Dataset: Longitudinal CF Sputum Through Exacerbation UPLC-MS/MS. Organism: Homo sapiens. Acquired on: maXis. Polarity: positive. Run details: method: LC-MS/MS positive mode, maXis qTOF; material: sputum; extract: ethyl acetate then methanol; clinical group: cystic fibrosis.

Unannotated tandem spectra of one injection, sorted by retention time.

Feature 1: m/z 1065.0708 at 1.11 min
ms2 <- data.frame(mz = c(144.0632, 943.9928, 109.0577, 49.0664, 145.0677, 70.9696, 812.2657, 114.8568, 61.9467, 945.9915),
  intensity = c(100, 16, 15, 13, 13, 12, 11, 10, 10, 9))

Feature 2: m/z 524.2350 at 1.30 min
ms2 <- data.frame(mz = c(136.0766, 423.4471, 158.0876, 353.1870, 358.1457, 277.1633, 159.0719, 219.1263, 396.1567, 361.1027),
  intensity = c(100, 62, 60, 58, 58, 57, 55, 55, 55, 54))

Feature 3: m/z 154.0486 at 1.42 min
ms2 <- data.frame(mz = c(136.9294, 118.9292, 50.4099, 130.8976),
  intensity = c(100, 51, 48, 19))

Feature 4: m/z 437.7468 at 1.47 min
ms2 <- data.frame(mz = c(127.0860, 313.2248, 380.2353, 93.1063, 61.9686, 318.6584, 281.1105, 270.1811, 169.1342, 267.1103),
  intensity = c(100, 61, 53, 45, 41, 41, 40, 39, 39, 39))

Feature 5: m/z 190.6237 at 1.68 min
ms2 <- data.frame(mz = c(160.9610, 136.0647, 92.9508, 164.9775, 120.8648, 108.0753, 116.9311, 127.0891, 103.9535, 85.0541),
  intensity = c(100, 91, 88, 71, 65, 64, 58, 52, 49, 46))

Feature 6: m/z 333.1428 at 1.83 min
ms2 <- data.frame(mz = c(110.0758, 95.0624, 149.0217, 254.1589, 195.1046, 331.1270, 157.8227, 227.0618, 100.9665, 176.1164),
  intensity = c(100, 64, 55, 52, 51, 51, 50, 49, 48, 46))

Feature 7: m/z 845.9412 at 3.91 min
ms2 <- data.frame(mz = c(229.1511, 595.3612, 616.0119, 764.6382, 771.3571, 242.1068, 246.1903, 389.1842, 520.2292, 621.1168),
  intensity = c(100, 45, 42, 42, 42, 41, 41, 40, 40, 40))

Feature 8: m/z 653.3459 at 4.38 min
ms2 <- data.frame(mz = c(229.1507, 543.3275, 229.1215, 587.7389, 470.2704, 639.7700, 249.1362, 363.6967, 54.9743, 303.8629),
  intensity = c(100, 63, 46, 42, 39, 38, 36, 36, 35, 35))

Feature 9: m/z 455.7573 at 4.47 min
ms2 <- data.frame(mz = c(229.1526, 453.1631, 425.2857, 380.6822, 353.9090, 356.0900, 188.9533, 287.1187, 129.1040, 369.1714),
  intensity = c(100, 60, 59, 36, 35, 34, 32, 32, 31, 30))

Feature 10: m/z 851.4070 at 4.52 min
ms2 <- data.frame(mz = c(437.1916, 438.1945, 120.0813, 244.0979, 113.0839, 326.1654, 242.1472, 630.3962, 415.9173, 544.3213),
  intensity = c(100, 90, 37, 33, 33, 33, 31, 31, 29, 29))

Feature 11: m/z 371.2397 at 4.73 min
ms2 <- data.frame(mz = c(371.2376, 329.1894, 102.0928, 259.1297, 330.1871, 215.1264, 313.2785, 178.1176, 357.2247, 198.2119),
  intensity = c(100, 49, 39, 37, 37, 35, 34, 33, 33, 32))

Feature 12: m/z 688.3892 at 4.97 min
ms2 <- data.frame(mz = c(688.3836, 437.1881, 216.0808, 272.2973, 601.1360, 647.5244, 120.0791, 155.0985, 264.8140, 425.2208),
  intensity = c(100, 47, 32, 31, 29, 29, 28, 28, 28, 27))

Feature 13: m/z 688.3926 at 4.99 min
ms2 <- data.frame(mz = c(688.3841, 450.6790, 226.1146, 437.1858, 451.0633, 590.9732, 259.1484, 410.2741, 199.1787, 265.2512),
  intensity = c(100, 27, 24, 24, 22, 22, 22, 21, 21, 21))

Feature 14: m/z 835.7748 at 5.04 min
ms2 <- data.frame(mz = c(438.1902, 437.1935, 423.2628, 480.2314, 430.2682, 437.9718, 381.3184, 523.9269, 688.9175, 627.2839),
  intensity = c(100, 95, 51, 51, 49, 49, 47, 47, 46, 43))

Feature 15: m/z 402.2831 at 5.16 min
ms2 <- data.frame(mz = c(286.1977, 230.1360, 287.2008, 102.0966, 129.1024, 103.0594, 225.0362, 111.0816, 174.0714, 193.2061),
  intensity = c(100, 49, 39, 20, 18, 17, 16, 15, 15, 15))

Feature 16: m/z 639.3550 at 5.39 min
ms2 <- data.frame(mz = c(437.1888, 438.1917, 581.2526, 470.8154, 469.1184, 439.1882, 360.7698, 406.2110, 552.5840, 435.4985),
  intensity = c(100, 16, 12, 7, 6, 6, 6, 6, 6, 5))

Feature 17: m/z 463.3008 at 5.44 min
ms2 <- data.frame(mz = c(463.3003, 92.9108, 393.0397, 272.8428, 294.2531, 120.0924, 204.1014, 350.2256, 290.9259, 324.2289),
  intensity = c(100, 17, 17, 16, 16, 16, 15, 15, 14, 14))

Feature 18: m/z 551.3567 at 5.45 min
ms2 <- data.frame(mz = c(551.3580, 184.0705, 280.9144, 182.0810, 344.9897, 97.1015, 333.2005, 327.3918, 344.2254, 492.3017),
  intensity = c(100, 59, 35, 29, 29, 27, 27, 26, 26, 26))

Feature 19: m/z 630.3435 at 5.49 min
ms2 <- data.frame(mz = c(630.3428, 438.2639, 350.7470, 230.2458, 407.1504, 488.7602, 317.1732, 226.9530, 424.3402, 471.1789),
  intensity = c(100, 49, 45, 43, 41, 39, 38, 37, 37, 36))

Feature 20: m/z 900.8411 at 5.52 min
ms2 <- data.frame(mz = c(229.1516, 230.1550, 403.1425, 487.9509, 825.7896, 485.2833, 367.3619, 813.7741, 490.2205, 637.5676),
  intensity = c(100, 54, 31, 30, 30, 30, 29, 28, 27, 27))

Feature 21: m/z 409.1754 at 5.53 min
ms2 <- data.frame(mz = c(328.9116, 149.0239, 222.1483, 402.2801, 253.0531, 180.9579, 197.8195, 327.1681, 127.0085, 295.0310),
  intensity = c(100, 95, 95, 94, 92, 88, 88, 82, 80, 80))

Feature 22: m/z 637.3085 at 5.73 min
ms2 <- data.frame(mz = c(581.2415, 582.2372, 408.2022, 457.5580, 439.4843, 471.1698, 300.0919, 357.2204, 322.6692, 331.1341),
  intensity = c(100, 51, 50, 45, 44, 43, 41, 41, 40, 40))

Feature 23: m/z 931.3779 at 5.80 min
ms2 <- data.frame(mz = c(517.1674, 518.1750, 437.1947, 505.2759, 670.4586, 742.8796, 518.1251, 604.1977, 522.3577, 340.8385),
  intensity = c(100, 29, 28, 22, 21, 19, 19, 19, 18, 17))

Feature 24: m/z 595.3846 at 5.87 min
ms2 <- data.frame(mz = c(595.3760, 320.1796, 438.1992, 316.2455, 437.1939, 264.7785, 367.9186, 376.1049, 230.1459, 287.1149),
  intensity = c(100, 37, 25, 24, 24, 24, 24, 24, 23, 23))

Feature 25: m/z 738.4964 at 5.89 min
ms2 <- data.frame(mz = c(437.1937, 438.2032, 439.2029, 370.9765, 376.1430, 184.0689, 597.0463, 246.1060, 160.0967, 499.0756),
  intensity = c(100, 27, 14, 12, 12, 12, 12, 11, 11, 11))

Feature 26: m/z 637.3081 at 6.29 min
ms2 <- data.frame(mz = c(581.2419, 526.1809, 525.1742, 582.2403, 239.0389, 185.0689, 491.4710, 567.2526, 295.1161, 399.7625),
  intensity = c(100, 25, 22, 20, 12, 12, 9, 9, 8, 8))

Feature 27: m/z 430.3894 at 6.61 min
ms2 <- data.frame(mz = c(311.2890, 297.2705, 312.2953, 239.2373, 137.1317, 147.1181, 377.1583, 138.8840, 322.2223, 115.8798),
  intensity = c(100, 94, 91, 64, 60, 44, 43, 41, 40, 38))

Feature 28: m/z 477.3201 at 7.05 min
ms2 <- data.frame(mz = c(477.3174, 434.0181, 290.1830, 296.0979, 475.3210, 112.9929, 299.0554, 303.1659, 285.1097, 85.9719),
  intensity = c(100, 11, 10, 10, 10, 9, 9, 9, 9, 8))

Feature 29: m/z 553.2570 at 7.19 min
ms2 <- data.frame(mz = c(553.2594, 551.3638, 478.3264, 290.2068, 405.8588, 455.3993, 430.4211, 329.0708, 498.1039, 510.7722),
  intensity = c(100, 28, 25, 24, 22, 22, 21, 21, 19, 19))

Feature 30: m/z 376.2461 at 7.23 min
ms2 <- data.frame(mz = c(264.1192, 182.1149, 136.1098, 164.1024, 331.2286, 255.2315, 316.2250, 203.1107, 287.2329, 252.0103),
  intensity = c(100, 82, 68, 59, 57, 55, 50, 50, 48, 46))
